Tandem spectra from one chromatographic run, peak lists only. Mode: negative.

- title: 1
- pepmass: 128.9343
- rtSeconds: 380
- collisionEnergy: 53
121.3139 <999>
84.9435 <868>
75.8096 <796>
100.2918 <710>

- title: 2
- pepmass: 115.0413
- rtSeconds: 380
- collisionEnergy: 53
91.9766 <999>
57.5470 <751>
54.3365 <746>
65.2496 <738>
54.8983 <731>
60.5975 <718>

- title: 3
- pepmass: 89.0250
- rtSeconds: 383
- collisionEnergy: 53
89.0251 <999>
71.0139 <29>
87.0095 <18>

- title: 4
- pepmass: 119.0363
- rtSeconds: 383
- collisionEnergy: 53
119.0360 <999>
72.9931 <500>
75.0089 <449>
75.9481 <94>
53.9591 <89>

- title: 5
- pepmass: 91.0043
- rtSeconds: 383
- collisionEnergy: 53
68.4997 <999>
73.7875 <832>
69.0370 <809>
57.5016 <665>
54.0525 <636>

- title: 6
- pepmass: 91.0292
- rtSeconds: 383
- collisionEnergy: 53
91.0295 <999>
63.5538 <177>
60.4774 <173>

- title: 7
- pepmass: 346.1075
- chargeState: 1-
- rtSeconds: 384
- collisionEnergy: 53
346.1078 <999>
91.9761 <737>
144.3279 <609>
166.3030 <518>
196.7320 <492>
62.5654 <428>
98.3894 <425>
132.4131 <422>
66.2129 <421>
63.9212 <401>
77.6199 <395>
56.2799 <333>

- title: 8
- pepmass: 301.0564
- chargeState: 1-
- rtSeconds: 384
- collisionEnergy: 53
282.1687 <999>
213.8601 <997>
301.0561 <986>
185.0043 <934>
119.0317 <882>
135.1573 <857>

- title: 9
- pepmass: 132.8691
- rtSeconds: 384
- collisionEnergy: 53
71.0140 <999>
115.0053 <956>
72.9933 <302>
132.8691 <238>
50.0322 <93>

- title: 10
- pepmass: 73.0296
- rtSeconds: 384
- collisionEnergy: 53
73.0297 <999>

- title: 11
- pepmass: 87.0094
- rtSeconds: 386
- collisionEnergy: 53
87.0095 <999>
84.9273 <210>
62.2305 <188>

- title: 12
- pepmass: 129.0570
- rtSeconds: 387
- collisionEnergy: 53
91.9753 <999>
117.6208 <506>
59.9375 <447>
52.3985 <432>
58.2009 <417>

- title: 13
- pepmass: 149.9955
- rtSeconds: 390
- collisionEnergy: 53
149.9954 <999>
143.9480 <975>
105.9617 <831>
66.0835 <730>

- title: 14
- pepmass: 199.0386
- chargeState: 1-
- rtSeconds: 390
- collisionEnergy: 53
160.5772 <999>
56.4292 <813>

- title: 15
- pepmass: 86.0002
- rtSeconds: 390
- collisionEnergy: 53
86.0001 <999>
64.8577 <482>
59.3063 <449>
58.2479 <447>
72.1463 <439>
61.7189 <408>

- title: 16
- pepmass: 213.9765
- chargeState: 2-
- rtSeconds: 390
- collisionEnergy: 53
79.9577 <999>
91.9762 <572>
173.9983 <502>
117.0362 <309>
194.3684 <276>
268.0386 <269>
134.0204 <259>
169.6307 <255>
373.2950 <231>
120.6821 <230>
219.9625 <229>
367.5592 <225>
150.7130 <222>
130.0364 <211>

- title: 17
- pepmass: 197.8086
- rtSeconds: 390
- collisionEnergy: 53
162.8404 <999>
91.9762 <874>
194.3150 <446>
150.3232 <421>
73.3426 <393>
54.4223 <336>

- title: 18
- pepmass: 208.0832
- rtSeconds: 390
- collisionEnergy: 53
75.0089 <999>
70.0300 <627>
119.9996 <500>
56.9787 <421>

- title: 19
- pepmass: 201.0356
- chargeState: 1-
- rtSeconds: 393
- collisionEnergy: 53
91.9765 <999>
72.1307 <700>
140.7558 <635>
114.6868 <607>
148.2434 <596>
61.2931 <554>
109.7683 <551>
72.1267 <538>

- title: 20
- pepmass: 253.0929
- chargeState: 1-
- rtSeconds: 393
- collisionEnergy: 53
251.1383 <999>
81.1142 <925>
89.0252 <891>
59.0550 <768>

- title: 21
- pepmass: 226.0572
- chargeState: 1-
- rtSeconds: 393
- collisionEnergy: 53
91.9748 <999>
88.1302 <751>
59.6946 <735>
68.8483 <720>
69.2223 <715>
72.8354 <699>
69.1112 <675>
60.0678 <663>

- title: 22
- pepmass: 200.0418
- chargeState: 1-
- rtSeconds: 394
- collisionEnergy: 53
96.0436 <999>
153.1720 <922>
192.8512 <906>
94.0091 <892>
167.8225 <848>
151.8572 <841>
66.0503 <819>
170.8995 <802>
182.2058 <799>
128.1436 <796>
50.0380 <781>
127.0374 <766>
142.8827 <761>
94.8631 <760>

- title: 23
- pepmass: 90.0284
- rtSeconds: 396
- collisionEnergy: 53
90.0285 <999>
86.9894 <38>
62.0899 <35>
69.9754 <34>
62.0596 <33>

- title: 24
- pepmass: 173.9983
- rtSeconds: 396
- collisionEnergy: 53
79.9577 <999>
117.0360 <577>
65.0033 <397>
134.0204 <183>
63.0241 <164>
61.9883 <93>
91.9735 <89>

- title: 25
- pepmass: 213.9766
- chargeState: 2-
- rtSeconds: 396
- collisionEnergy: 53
79.9577 <999>
117.0359 <483>
134.0205 <386>
268.0373 <303>
173.9983 <239>
107.0151 <132>
63.0238 <130>
65.0032 <125>
134.5222 <125>
91.9743 <101>
174.5002 <98>
269.0406 <77>
83.0144 <74>
151.0047 <48>

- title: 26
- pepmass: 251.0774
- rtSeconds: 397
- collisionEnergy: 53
139.2482 <999>
106.6761 <974>
191.6349 <847>
151.2380 <809>
137.2725 <762>
81.3545 <723>
58.7200 <706>
54.4121 <679>

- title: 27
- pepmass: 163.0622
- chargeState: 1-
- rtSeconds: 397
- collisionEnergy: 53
106.0299 <999>
79.9579 <654>
91.9773 <319>
149.8196 <214>
91.9723 <205>
147.0328 <202>
77.0680 <199>
111.9573 <178>
66.0102 <157>

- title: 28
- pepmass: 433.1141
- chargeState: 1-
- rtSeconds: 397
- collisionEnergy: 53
433.1162 <999>
257.0816 <287>
71.0139 <263>
59.0136 <253>
85.0299 <226>
108.0232 <202>
180.8258 <182>
80.0271 <180>
220.8905 <177>
109.0303 <155>
96.8690 <152>
87.0912 <143>
110.0383 <139>
69.0797 <135>

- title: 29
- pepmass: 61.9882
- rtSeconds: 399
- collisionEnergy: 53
61.9883 <999>

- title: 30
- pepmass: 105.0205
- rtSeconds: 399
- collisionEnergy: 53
105.0203 <999>
72.9932 <425>
75.0088 <330>
59.0136 <163>
60.9008 <15>

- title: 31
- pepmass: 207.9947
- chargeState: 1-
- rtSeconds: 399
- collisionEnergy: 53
79.9577 <999>
122.0389 <270>
150.0332 <188>
168.0166 <150>
91.0197 <140>
78.0501 <67>
171.8184 <67>
175.8459 <61>
92.9956 <59>

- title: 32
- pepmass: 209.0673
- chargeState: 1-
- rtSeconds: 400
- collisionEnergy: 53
50.0059 <999>
101.0189 <904>
52.0370 <849>
52.9875 <696>

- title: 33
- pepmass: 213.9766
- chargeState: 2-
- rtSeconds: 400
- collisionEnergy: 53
79.9576 <999>
117.0360 <525>
134.0207 <444>
268.0379 <392>
81.9536 <350>
63.0239 <281>
173.9984 <240>
174.5001 <215>
174.9991 <178>
269.0431 <170>
65.0032 <165>
285.7989 <154>
86.5649 <152>
232.3298 <140>

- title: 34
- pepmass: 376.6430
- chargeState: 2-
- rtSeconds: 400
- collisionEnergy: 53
79.9577 <999>
329.1524 <603>
376.6419 <461>
133.0306 <295>
534.3977 <176>
315.0751 <173>
292.9570 <157>
184.1812 <151>
244.1791 <149>
207.4986 <143>
219.7135 <139>
117.7860 <135>
56.2202 <129>
78.1860 <115>

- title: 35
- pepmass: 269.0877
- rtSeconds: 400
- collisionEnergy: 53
117.0363 <999>
118.8924 <905>
91.9725 <849>
264.2892 <820>
174.7838 <770>
265.2612 <766>
134.9802 <696>
53.9371 <671>

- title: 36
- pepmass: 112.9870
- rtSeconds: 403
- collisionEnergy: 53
68.9958 <999>
76.1102 <175>
54.9814 <164>
52.9086 <141>

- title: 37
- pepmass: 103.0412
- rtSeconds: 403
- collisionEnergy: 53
103.0414 <999>
57.0343 <745>
59.0136 <609>
73.0298 <427>
50.9524 <251>

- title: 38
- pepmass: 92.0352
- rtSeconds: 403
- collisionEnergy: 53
92.0354 <999>
79.1295 <191>
89.0017 <189>
50.7001 <184>
54.4666 <179>
65.1726 <178>
59.3303 <160>

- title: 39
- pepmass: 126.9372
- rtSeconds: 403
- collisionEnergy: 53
82.9466 <999>
91.9734 <413>
58.2820 <373>

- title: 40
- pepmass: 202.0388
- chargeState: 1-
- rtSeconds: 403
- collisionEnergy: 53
104.6958 <999>
117.5147 <974>
109.0539 <928>
50.8395 <888>
50.4793 <766>

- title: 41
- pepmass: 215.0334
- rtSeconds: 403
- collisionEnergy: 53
147.5954 <999>
98.4694 <931>
97.0396 <909>
167.0269 <886>
181.9840 <818>
51.4804 <816>
52.1184 <779>

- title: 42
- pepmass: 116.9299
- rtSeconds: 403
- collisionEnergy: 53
99.9270 <999>
116.9301 <873>
73.0296 <394>
114.1335 <129>

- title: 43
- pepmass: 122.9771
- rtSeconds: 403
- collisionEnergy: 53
79.9578 <999>
122.9773 <355>
94.9818 <250>
51.0725 <61>

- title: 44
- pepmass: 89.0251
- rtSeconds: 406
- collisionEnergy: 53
89.0250 <999>
71.0139 <33>
87.0092 <22>

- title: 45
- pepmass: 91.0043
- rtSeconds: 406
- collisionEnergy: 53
66.0335 <999>
51.8210 <808>
54.7684 <750>

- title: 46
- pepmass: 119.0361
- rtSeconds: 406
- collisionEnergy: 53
119.0363 <999>
75.0091 <536>
72.9933 <407>
54.0112 <104>

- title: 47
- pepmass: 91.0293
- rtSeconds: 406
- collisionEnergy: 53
91.0297 <999>
71.3953 <250>
70.3102 <247>
53.9623 <239>
59.6733 <237>
56.4063 <216>

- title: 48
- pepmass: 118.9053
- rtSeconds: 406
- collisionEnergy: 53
72.9931 <999>
75.0090 <751>
66.8832 <276>

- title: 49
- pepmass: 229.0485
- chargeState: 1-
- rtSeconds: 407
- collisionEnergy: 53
111.9929 <999>
105.8701 <968>
97.0180 <873>
98.9211 <854>

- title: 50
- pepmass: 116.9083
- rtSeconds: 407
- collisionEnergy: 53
99.9267 <999>
73.0297 <445>
61.9131 <170>
54.0246 <143>

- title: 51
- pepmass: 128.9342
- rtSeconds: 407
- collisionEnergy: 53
84.9436 <999>
75.4867 <606>
57.2683 <468>

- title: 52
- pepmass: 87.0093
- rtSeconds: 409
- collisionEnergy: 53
87.0093 <999>

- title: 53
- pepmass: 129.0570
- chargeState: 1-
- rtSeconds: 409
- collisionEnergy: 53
91.9763 <999>
102.2896 <829>
89.4340 <798>
123.4787 <757>
69.4439 <725>
57.8651 <700>
56.6852 <672>

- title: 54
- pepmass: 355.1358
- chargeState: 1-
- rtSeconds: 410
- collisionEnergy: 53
61.9883 <999>
131.1661 <649>
199.7626 <507>
53.0003 <502>

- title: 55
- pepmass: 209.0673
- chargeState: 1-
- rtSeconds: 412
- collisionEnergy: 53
131.8250 <999>
138.5831 <938>
101.5798 <886>
56.3973 <808>
50.0078 <727>
50.7411 <672>

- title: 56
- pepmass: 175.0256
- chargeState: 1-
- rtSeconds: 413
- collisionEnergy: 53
87.0093 <999>
91.9771 <511>
91.9721 <468>
104.9578 <282>
94.0957 <207>

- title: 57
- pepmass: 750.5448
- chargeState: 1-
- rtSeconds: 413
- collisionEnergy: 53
78.9595 <999>
750.5449 <980>
91.9742 <307>
53.0505 <57>

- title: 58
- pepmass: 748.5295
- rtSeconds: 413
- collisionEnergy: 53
78.9593 <999>
748.5297 <796>
91.9756 <380>
516.3527 <97>
600.4017 <86>
63.8927 <85>
698.5132 <84>

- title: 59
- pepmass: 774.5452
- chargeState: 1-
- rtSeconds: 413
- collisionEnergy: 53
78.9594 <999>
91.9744 <752>
774.5456 <472>
603.4567 <213>
481.3232 <209>
217.0526 <185>

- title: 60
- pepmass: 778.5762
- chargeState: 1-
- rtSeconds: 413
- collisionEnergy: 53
78.9593 <999>
91.9763 <568>
778.5740 <471>
554.0034 <221>
403.9735 <165>
175.1332 <162>
146.8669 <136>
70.9016 <130>
107.9552 <128>

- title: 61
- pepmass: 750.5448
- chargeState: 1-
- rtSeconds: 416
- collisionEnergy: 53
78.9593 <999>
91.9724 <424>
77.0059 <364>
108.0958 <358>
136.1611 <331>
60.0590 <303>

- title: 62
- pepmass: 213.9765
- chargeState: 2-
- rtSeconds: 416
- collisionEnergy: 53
79.9578 <999>
268.0385 <358>
173.9984 <287>
91.9726 <118>
239.0363 <85>
211.0400 <82>
131.2365 <64>
91.9776 <62>
132.0235 <62>
147.7565 <59>
227.1369 <58>
63.1548 <47>
97.6758 <47>
96.3391 <46>

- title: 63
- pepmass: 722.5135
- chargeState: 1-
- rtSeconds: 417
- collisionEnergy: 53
78.9595 <999>
722.5144 <860>
214.9925 <230>
479.9024 <215>
219.2787 <197>
199.7785 <192>
273.8188 <191>
115.8800 <185>

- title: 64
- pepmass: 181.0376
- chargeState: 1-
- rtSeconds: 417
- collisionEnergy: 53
176.8945 <999>
74.8112 <813>
118.6818 <797>
108.5171 <777>

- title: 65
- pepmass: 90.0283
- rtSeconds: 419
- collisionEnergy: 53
90.0284 <999>
62.9342 <34>
75.9317 <34>
55.9434 <31>

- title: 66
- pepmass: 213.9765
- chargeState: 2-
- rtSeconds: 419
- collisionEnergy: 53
79.9577 <999>
268.0372 <251>
173.9987 <240>
174.4998 <110>
211.0400 <102>
91.9766 <76>
269.0412 <76>
239.0359 <60>
132.0231 <51>
167.0511 <43>
212.0459 <36>
267.0292 <34>
134.0202 <30>
195.0451 <26>

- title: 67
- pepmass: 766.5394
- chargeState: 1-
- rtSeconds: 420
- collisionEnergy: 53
766.5390 <999>
78.9595 <879>
283.2640 <267>
452.9987 <148>
521.6702 <139>
235.2018 <136>
97.9661 <134>

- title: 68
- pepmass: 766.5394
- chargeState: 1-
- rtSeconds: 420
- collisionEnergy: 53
91.9739 <999>
78.9593 <652>
537.9667 <254>
225.8666 <223>
200.0768 <189>

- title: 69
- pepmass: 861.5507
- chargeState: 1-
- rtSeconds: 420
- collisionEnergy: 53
78.9593 <999>
861.5485 <388>
283.2645 <146>
91.9735 <132>
279.2319 <87>
241.0130 <85>
96.9707 <84>
152.9973 <67>
780.2195 <38>
676.0576 <36>
281.2515 <33>
200.0879 <33>
509.2766 <32>
239.2143 <29>

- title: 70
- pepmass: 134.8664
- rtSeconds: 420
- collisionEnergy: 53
134.8669 <999>
91.9736 <662>
65.8059 <201>
91.6388 <179>
61.3340 <148>

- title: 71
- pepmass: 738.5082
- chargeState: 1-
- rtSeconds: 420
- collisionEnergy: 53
91.9741 <999>
78.9594 <762>
738.5053 <720>
730.5831 <305>
524.6401 <294>
638.6301 <291>
141.1718 <250>
67.0486 <228>
64.9640 <223>

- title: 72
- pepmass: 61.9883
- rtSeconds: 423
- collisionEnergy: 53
61.9883 <999>

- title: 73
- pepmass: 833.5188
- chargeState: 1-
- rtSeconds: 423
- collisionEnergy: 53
78.9594 <999>
833.5214 <425>
255.2329 <156>
279.2325 <85>
96.9706 <81>
241.0128 <71>
91.9725 <61>
152.9966 <31>
751.1316 <26>
499.0458 <21>

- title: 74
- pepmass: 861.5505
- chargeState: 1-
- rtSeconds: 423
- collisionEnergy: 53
78.9594 <999>
283.2642 <113>
91.9723 <88>
96.9707 <80>
152.9969 <46>
279.2322 <44>
284.2693 <44>
241.0114 <42>
802.1952 <40>
280.2372 <31>
501.5340 <30>
497.2834 <28>
179.9733 <27>
238.0841 <27>

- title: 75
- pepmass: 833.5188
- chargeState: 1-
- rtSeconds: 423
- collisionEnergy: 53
78.9593 <999>
91.9772 <105>
96.9705 <90>
256.2354 <80>
152.9972 <77>
255.2345 <76>
91.9710 <69>
279.2323 <66>
280.2362 <64>
241.0119 <40>
262.9608 <36>
63.9832 <26>

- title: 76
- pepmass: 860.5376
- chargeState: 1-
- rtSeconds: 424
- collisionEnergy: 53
78.9593 <999>
860.5405 <460>
91.9773 <168>
91.9709 <93>
279.2333 <82>
281.2491 <78>
418.9027 <66>
603.7514 <65>
326.3105 <61>
195.8781 <53>
66.0616 <52>
73.0703 <46>

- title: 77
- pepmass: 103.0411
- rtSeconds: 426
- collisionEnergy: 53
103.0411 <999>
57.0344 <893>
59.0136 <528>
73.0297 <496>

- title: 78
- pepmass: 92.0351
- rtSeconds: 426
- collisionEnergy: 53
92.0354 <999>
59.5558 <199>
57.8331 <185>

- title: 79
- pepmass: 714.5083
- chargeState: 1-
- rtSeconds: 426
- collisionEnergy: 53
78.9594 <999>
714.5109 <843>
91.9760 <333>
279.2327 <324>
255.2325 <203>
113.1319 <132>
127.8973 <121>
287.3521 <116>
347.2779 <116>
376.1295 <113>
582.4548 <112>
105.0085 <104>
164.8139 <101>

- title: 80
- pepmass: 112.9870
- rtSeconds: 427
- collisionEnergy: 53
91.9757 <999>
68.9958 <597>
75.5304 <226>
88.3114 <216>
51.7702 <214>
60.1194 <194>

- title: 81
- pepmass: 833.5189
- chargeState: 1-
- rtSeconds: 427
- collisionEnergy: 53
78.9593 <999>
255.2337 <90>
241.0130 <72>
581.6967 <59>
96.9709 <56>
112.1028 <52>
90.0728 <51>
164.8717 <50>
58.9246 <48>

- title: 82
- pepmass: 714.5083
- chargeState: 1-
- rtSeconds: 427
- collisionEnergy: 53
78.9595 <999>
519.2042 <341>
528.5668 <313>
146.1665 <311>
457.9612 <283>
88.8603 <272>
53.9866 <196>

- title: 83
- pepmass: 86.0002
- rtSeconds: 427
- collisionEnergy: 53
86.0002 <999>
74.3508 <455>
58.0598 <420>
64.0486 <373>
52.8081 <349>

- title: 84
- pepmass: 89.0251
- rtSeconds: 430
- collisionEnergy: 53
89.0251 <999>
71.0139 <28>
87.0094 <22>

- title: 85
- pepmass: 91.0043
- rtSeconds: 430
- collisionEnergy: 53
57.4974 <999>
63.0407 <884>
74.8311 <852>
58.1765 <839>
66.3240 <824>
71.0478 <787>
51.4177 <774>
59.4490 <760>
60.4354 <692>

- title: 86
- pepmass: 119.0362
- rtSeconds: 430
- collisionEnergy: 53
119.0361 <999>
72.9931 <464>
75.0088 <239>
55.0649 <147>

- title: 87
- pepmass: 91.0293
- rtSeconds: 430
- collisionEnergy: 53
91.0296 <999>
59.3600 <265>
74.6693 <263>
68.5533 <241>
64.5922 <240>
51.3548 <240>

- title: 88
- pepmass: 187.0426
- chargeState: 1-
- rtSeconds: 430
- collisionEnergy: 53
187.0427 <999>
115.0223 <843>
156.2045 <160>
172.1216 <150>

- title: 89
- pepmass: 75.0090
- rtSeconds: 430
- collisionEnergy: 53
75.0090 <999>
57.3777 <189>
71.9430 <179>
72.9667 <179>
51.3618 <167>
67.9814 <164>

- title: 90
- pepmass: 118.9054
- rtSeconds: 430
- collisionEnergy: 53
72.9933 <999>
75.0091 <896>
91.9748 <449>
90.8896 <444>
107.8968 <423>

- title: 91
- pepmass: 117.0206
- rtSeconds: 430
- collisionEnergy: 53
99.9269 <999>
73.0296 <891>
117.0214 <347>
71.0503 <313>
98.8968 <291>
83.8702 <269>

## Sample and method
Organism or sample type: Rattus norvegicus
Mass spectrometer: Thermo Q Exactive Orbitrap
Treatment: fluoxetine
Health: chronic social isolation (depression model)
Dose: 15 mg/kg/day
Material: serum
Time: 3 weeks treatment
Run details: group: Chronic social isolation
Study: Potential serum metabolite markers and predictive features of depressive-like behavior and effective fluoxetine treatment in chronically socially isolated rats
